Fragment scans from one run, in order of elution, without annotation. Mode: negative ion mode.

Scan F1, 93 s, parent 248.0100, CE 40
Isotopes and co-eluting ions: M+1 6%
<pre>
202.0788 <100.0>
203.0869 <79.5>
201.0713 <29.4>
61.9884 <14.4>
204.0202 <8.6>
187.8758 <5.7>
59.0139 <5.3>
174.0100 <4.2>
85.0663 <4.1>
205.8858 <4.0>
202.0062 <3.9>
</pre>

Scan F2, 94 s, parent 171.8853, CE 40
<pre>
125.8926 <100.0>
61.9884 <65.7>
171.8857 <12.1>
</pre>

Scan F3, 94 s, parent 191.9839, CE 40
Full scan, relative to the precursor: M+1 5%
<pre>
59.0139 <100.0>
74.0248 <14.7>
132.9712 <13.7>
176.9603 <12.3>
</pre>

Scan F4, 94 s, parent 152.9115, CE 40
<pre>
106.9184 <100.0>
78.9588 <5.2>
61.9883 <5.0>
</pre>

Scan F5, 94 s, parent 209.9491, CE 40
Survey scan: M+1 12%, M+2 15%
<pre>
61.9884 <100.0>
209.9492 <33.6>
202.0788 <7.9>
203.0871 <6.3>
</pre>

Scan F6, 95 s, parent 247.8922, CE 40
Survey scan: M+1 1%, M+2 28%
<pre>
61.9884 <100.0>
201.8996 <18.7>
247.8928 <15.6>
202.0788 <12.8>
203.0872 <10.6>
63.9927 <4.5>
201.0717 <3.3>
</pre>

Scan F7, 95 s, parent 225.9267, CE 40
<pre>
61.9884 <100.0>
225.9268 <30.0>
202.0788 <23.3>
203.0869 <20.0>
201.0717 <7.6>
</pre>

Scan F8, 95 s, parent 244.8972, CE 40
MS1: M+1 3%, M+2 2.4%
<pre>
61.9884 <100.0>
199.9020 <20.4>
202.0788 <7.4>
203.0869 <6.5>
</pre>

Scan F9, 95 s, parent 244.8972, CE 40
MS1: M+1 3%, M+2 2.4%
<pre>
61.9884 <100.0>
200.9075 <36.0>
202.0788 <28.7>
203.0868 <27.6>
106.9185 <19.5>
154.9161 <10.2>
152.9113 <9.7>
108.9229 <9.0>
201.0718 <8.7>
198.9045 <8.5>
62.9854 <6.8>
63.9925 <6.4>
</pre>

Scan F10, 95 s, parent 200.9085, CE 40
<pre>
59.0139 <100.0>
106.9185 <19.5>
61.9884 <12.0>
108.9227 <11.0>
154.9162 <8.1>
63.9925 <5.3>
157.0361 <3.9>
200.9090 <3.4>
</pre>

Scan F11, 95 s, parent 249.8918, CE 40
<pre>
61.9883 <100.0>
202.0788 <55.0>
203.0865 <45.5>
203.8991 <19.1>
201.0717 <18.5>
249.8927 <18.1>
157.9067 <4.1>
</pre>

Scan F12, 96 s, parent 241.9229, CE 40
<pre>
61.9884 <100.0>
202.0788 <62.5>
203.0868 <59.0>
201.0713 <24.4>
195.9302 <16.8>
91.9317 <5.1>
151.9389 <3.8>
</pre>

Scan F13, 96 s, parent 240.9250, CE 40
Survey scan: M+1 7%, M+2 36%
<pre>
61.9884 <100.0>
202.0788 <51.9>
203.0871 <46.8>
201.0714 <16.7>
59.0139 <10.2>
</pre>

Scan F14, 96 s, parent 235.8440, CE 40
<pre>
59.0138 <100.0>
202.0788 <8.8>
203.0867 <7.1>
191.9838 <6.8>
189.8510 <4.3>
</pre>

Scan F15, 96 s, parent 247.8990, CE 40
<pre>
61.9884 <100.0>
202.0788 <24.7>
203.0867 <23.8>
201.8994 <21.8>
201.0714 <8.2>
63.9928 <3.1>
</pre>

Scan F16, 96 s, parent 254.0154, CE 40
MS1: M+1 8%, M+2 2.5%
<pre>
202.0788 <100.0>
203.0874 <81.3>
201.0719 <30.0>
61.9886 <11.7>
202.0532 <5.3>
</pre>

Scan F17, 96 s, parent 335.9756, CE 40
<pre>
202.0788 <100.0>
203.0868 <86.2>
61.9884 <44.1>
201.0722 <32.1>
107.9265 <15.0>
208.9133 <13.5>
132.9218 <7.4>
335.9792 <6.9>
137.9243 <6.7>
201.0269 <5.5>
271.9745 <4.2>
207.9168 <3.8>
91.9314 <3.8>
88.9320 <3.4>
116.9267 <3.3>
289.7767 <3.3>
151.9792 <3.2>
162.9193 <3.2>
</pre>

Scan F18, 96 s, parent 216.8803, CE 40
<pre>
59.0138 <100.0>
203.0868 <42.0>
202.0788 <39.6>
174.9925 <30.3>
61.9883 <27.5>
199.8511 <18.6>
201.0718 <12.8>
116.9286 <12.8>
170.8877 <9.8>
</pre>

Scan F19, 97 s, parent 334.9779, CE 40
<pre>
202.0788 <100.0>
203.0866 <82.4>
61.9884 <47.9>
201.0715 <27.5>
207.9144 <24.1>
115.9290 <19.3>
334.9780 <8.1>
</pre>

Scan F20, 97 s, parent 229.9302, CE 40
<pre>
202.0788 <100.0>
203.0869 <88.9>
201.0713 <31.1>
117.9472 <5.2>
87.9364 <3.6>
</pre>

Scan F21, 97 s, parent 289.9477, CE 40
<pre>
202.0788 <100.0>
203.0872 <89.3>
201.0716 <39.0>
227.8960 <18.8>
145.9416 <16.7>
245.9073 <13.6>
116.9291 <10.8>
101.9523 <9.9>
229.8764 <8.5>
230.8837 <7.5>
271.8886 <7.2>
117.9472 <6.5>
111.0091 <5.2>
118.9555 <5.2>
112.9890 <4.3>
71.0141 <3.7>
175.9531 <3.5>
85.9950 <3.3>
</pre>

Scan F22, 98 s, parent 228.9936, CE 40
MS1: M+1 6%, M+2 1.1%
<pre>
202.0788 <100.0>
203.0867 <80.3>
201.0717 <27.5>
99.0090 <12.4>
112.9886 <8.4>
111.0092 <3.6>
</pre>

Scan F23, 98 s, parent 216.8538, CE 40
<pre>
59.0138 <100.0>
202.0788 <30.7>
174.9925 <27.3>
203.0868 <27.1>
199.8512 <20.3>
116.9286 <15.4>
216.8535 <12.7>
201.0713 <10.5>
</pre>

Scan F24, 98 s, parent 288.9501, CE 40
<pre>
202.0788 <100.0>
203.0866 <76.2>
229.8859 <26.6>
201.0717 <24.9>
114.9341 <23.2>
244.9074 <13.4>
144.9441 <12.0>
100.9544 <11.0>
86.9388 <7.2>
117.9576 <5.8>
59.0139 <5.6>
112.9880 <5.4>
246.8879 <4.3>
161.8670 <4.0>
202.1031 <3.8>
114.9432 <3.5>
267.9810 <3.2>
</pre>

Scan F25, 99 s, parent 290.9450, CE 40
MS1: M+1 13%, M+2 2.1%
<pre>
116.9286 <100.0>
202.0788 <25.7>
203.0868 <22.5>
100.9338 <14.5>
201.0716 <8.6>
290.9454 <4.7>
231.8813 <3.7>
99.9262 <3.6>
</pre>

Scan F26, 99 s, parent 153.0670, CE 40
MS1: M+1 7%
<pre>
78.9592 <100.0>
81.5484 <77.9>
58.0658 <74.5>
</pre>

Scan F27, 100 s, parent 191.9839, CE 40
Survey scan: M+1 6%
<pre>
59.0139 <100.0>
132.9711 <14.8>
176.9612 <8.3>
78.1454 <3.9>
56.4539 <3.8>
</pre>

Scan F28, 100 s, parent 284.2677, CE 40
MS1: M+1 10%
<pre>
202.0788 <100.0>
203.0871 <88.6>
284.2679 <71.7>
201.0715 <38.6>
156.8721 <6.2>
53.0114 <3.8>
</pre>

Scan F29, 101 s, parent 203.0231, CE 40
<pre>
59.0138 <100.0>
201.0722 <35.2>
203.0241 <10.8>
159.0329 <6.1>
</pre>

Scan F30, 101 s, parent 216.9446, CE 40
<pre>
59.0139 <100.0>
174.9927 <27.6>
202.0788 <23.5>
203.0869 <22.5>
199.8511 <16.0>
100.9338 <12.0>
116.9290 <11.7>
201.0716 <8.6>
126.9493 <6.3>
98.9544 <4.0>
</pre>

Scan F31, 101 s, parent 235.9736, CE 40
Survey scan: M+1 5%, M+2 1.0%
<pre>
59.0139 <100.0>
202.0788 <18.1>
203.0869 <15.1>
194.9815 <9.5>
60.0172 <7.5>
201.0715 <5.3>
133.9682 <4.4>
177.9579 <4.3>
116.9284 <3.2>
</pre>

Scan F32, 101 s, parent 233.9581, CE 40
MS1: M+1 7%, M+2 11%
<pre>
202.0788 <100.0>
203.0868 <99.5>
145.9421 <35.8>
201.0725 <22.5>
189.8777 <20.1>
59.0136 <16.1>
101.9519 <16.0>
159.8674 <12.4>
99.9264 <4.9>
131.9629 <4.7>
100.9334 <3.8>
231.9440 <3.8>
202.1028 <3.5>
72.9931 <3.4>
</pre>

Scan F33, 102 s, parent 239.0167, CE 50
<pre>
202.0788 <100.0>
203.0867 <87.5>
59.0138 <81.2>
201.0710 <37.4>
207.0416 <13.0>
124.0076 <13.0>
223.0282 <12.0>
61.9885 <9.0>
116.9288 <8.5>
239.0173 <7.0>
196.9796 <6.3>
194.9056 <4.6>
179.9555 <3.7>
74.9906 <3.4>
99.9264 <3.3>
</pre>

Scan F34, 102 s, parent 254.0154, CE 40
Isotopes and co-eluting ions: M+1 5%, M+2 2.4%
<pre>
202.0788 <100.0>
203.0868 <91.8>
201.0714 <31.2>
143.8446 <3.4>
62.9096 <3.2>
</pre>

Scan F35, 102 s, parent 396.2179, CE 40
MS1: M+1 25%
<pre>
202.0788 <100.0>
203.0870 <94.3>
396.2180 <81.3>
201.0723 <31.3>
380.1877 <4.7>
351.1956 <4.6>
</pre>

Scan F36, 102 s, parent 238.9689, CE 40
<pre>
202.0788 <100.0>
203.0869 <79.1>
59.0138 <78.3>
201.0712 <35.2>
223.0272 <18.3>
116.9285 <12.6>
196.9799 <10.8>
61.9885 <10.6>
124.0075 <9.6>
207.0413 <8.5>
194.9059 <5.2>
193.0309 <5.0>
223.0008 <4.5>
135.9656 <4.2>
142.9250 <3.7>
</pre>

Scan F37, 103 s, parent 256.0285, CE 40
<pre>
256.0288 <100.0>
202.0788 <77.2>
203.0871 <67.6>
176.0719 <63.9>
79.9574 <49.0>
146.0611 <27.8>
201.0714 <25.1>
131.0379 <19.3>
80.9653 <5.2>
202.0538 <3.1>
195.9276 <2.4>
</pre>

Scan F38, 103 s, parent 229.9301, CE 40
<pre>
202.0788 <100.0>
203.0867 <89.0>
201.0715 <30.2>
117.9476 <4.6>
135.0818 <3.1>
87.9370 <3.1>
</pre>

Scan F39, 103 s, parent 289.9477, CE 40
<pre>
203.0868 <100.0>
202.0788 <96.4>
201.0718 <35.9>
227.8971 <25.0>
245.9077 <12.7>
145.9426 <11.5>
229.8763 <10.2>
230.8846 <9.3>
116.9290 <7.8>
100.9338 <6.8>
101.9520 <6.4>
117.9477 <5.2>
118.9554 <5.0>
271.8867 <4.5>
220.0994 <3.8>
266.9741 <3.3>
72.9933 <3.3>
</pre>

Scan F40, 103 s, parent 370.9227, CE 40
<pre>
203.0869 <100.0>
202.0788 <89.4>
59.0138 <36.2>
201.0717 <28.3>
193.9630 <16.6>
235.9740 <8.1>
202.1031 <4.0>
60.9182 <3.6>
</pre>

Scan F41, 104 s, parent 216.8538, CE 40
<pre>
59.0139 <100.0>
174.9925 <30.1>
202.0788 <23.4>
203.0871 <19.9>
199.8513 <12.3>
116.9287 <10.8>
216.8539 <8.6>
201.0714 <7.9>
</pre>

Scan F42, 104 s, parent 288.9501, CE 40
<pre>
202.0788 <100.0>
203.0871 <87.9>
201.0716 <29.9>
229.8852 <27.8>
244.9097 <18.8>
114.9341 <12.7>
100.9339 <7.9>
100.9546 <7.3>
144.9443 <6.6>
117.9571 <5.5>
202.9768 <4.2>
112.9884 <4.1>
126.9499 <3.7>
146.8251 <3.7>
59.0139 <3.4>
65.0327 <3.2>
</pre>

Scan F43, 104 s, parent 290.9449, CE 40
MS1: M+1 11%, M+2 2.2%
<pre>
116.9286 <100.0>
202.0788 <75.0>
203.0864 <68.6>
201.0715 <25.4>
100.9336 <14.3>
231.8811 <9.0>
246.9054 <7.3>
200.9495 <3.9>
99.9261 <3.7>
59.0141 <3.3>
290.9441 <3.2>
</pre>

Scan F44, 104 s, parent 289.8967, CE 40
<pre>
202.0788 <100.0>
203.0868 <91.5>
201.0716 <33.0>
227.8966 <21.4>
245.9053 <17.0>
145.9418 <12.5>
230.8847 <9.8>
229.8775 <8.6>
289.8957 <7.8>
271.8864 <4.6>
117.9473 <4.6>
112.9884 <4.5>
116.9290 <4.4>
118.9551 <4.3>
202.1033 <4.1>
101.9525 <3.8>
</pre>

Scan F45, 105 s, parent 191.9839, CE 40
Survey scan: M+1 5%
<pre>
59.0138 <100.0>
132.9708 <12.5>
176.9605 <11.4>
150.0228 <6.4>
88.9811 <3.2>
61.9862 <3.2>
138.0530 <3.1>
</pre>

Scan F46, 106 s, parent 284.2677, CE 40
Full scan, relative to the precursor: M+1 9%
<pre>
202.0788 <100.0>
203.0870 <89.7>
284.2682 <57.8>
201.0715 <36.7>
59.0141 <3.5>
</pre>

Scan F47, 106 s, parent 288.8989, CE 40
<pre>
202.0788 <100.0>
203.0869 <90.3>
201.0716 <32.2>
229.8854 <29.6>
244.9097 <14.3>
288.8978 <7.5>
114.9345 <6.5>
144.9444 <5.7>
100.9543 <5.7>
59.0142 <3.8>
117.9568 <3.2>
</pre>

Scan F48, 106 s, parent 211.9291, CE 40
<pre>
202.0788 <100.0>
203.0868 <94.0>
167.9289 <81.6>
185.9401 <44.1>
169.9092 <37.5>
201.0711 <29.6>
187.9195 <20.3>
59.0139 <18.8>
152.9170 <14.2>
149.9192 <10.3>
108.9266 <8.6>
151.8990 <4.5>
76.9704 <3.9>
</pre>

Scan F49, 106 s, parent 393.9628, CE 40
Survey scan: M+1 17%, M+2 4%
<pre>
203.0870 <100.0>
202.0788 <99.9>
217.0032 <37.2>
59.0138 <35.9>
201.0706 <32.0>
174.9921 <12.5>
</pre>

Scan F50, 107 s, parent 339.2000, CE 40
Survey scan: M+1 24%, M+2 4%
<pre>
202.0788 <100.0>
339.2002 <88.1>
203.0866 <79.2>
183.0120 <31.3>
201.0714 <24.9>
81.0444 <3.8>
57.9106 <3.2>
</pre>

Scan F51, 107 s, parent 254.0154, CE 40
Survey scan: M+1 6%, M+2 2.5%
<pre>
202.0788 <100.0>
203.0869 <75.4>
201.0721 <23.8>
112.8784 <3.4>
209.9881 <3.2>
</pre>

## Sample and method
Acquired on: Thermo Orbitrap Exploris 120
Run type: pooled QC
Run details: chromatography: HILIC; Premier ZHILIC column (2.1 × 100 mm, 1.7 μm); material: Colon
Dataset: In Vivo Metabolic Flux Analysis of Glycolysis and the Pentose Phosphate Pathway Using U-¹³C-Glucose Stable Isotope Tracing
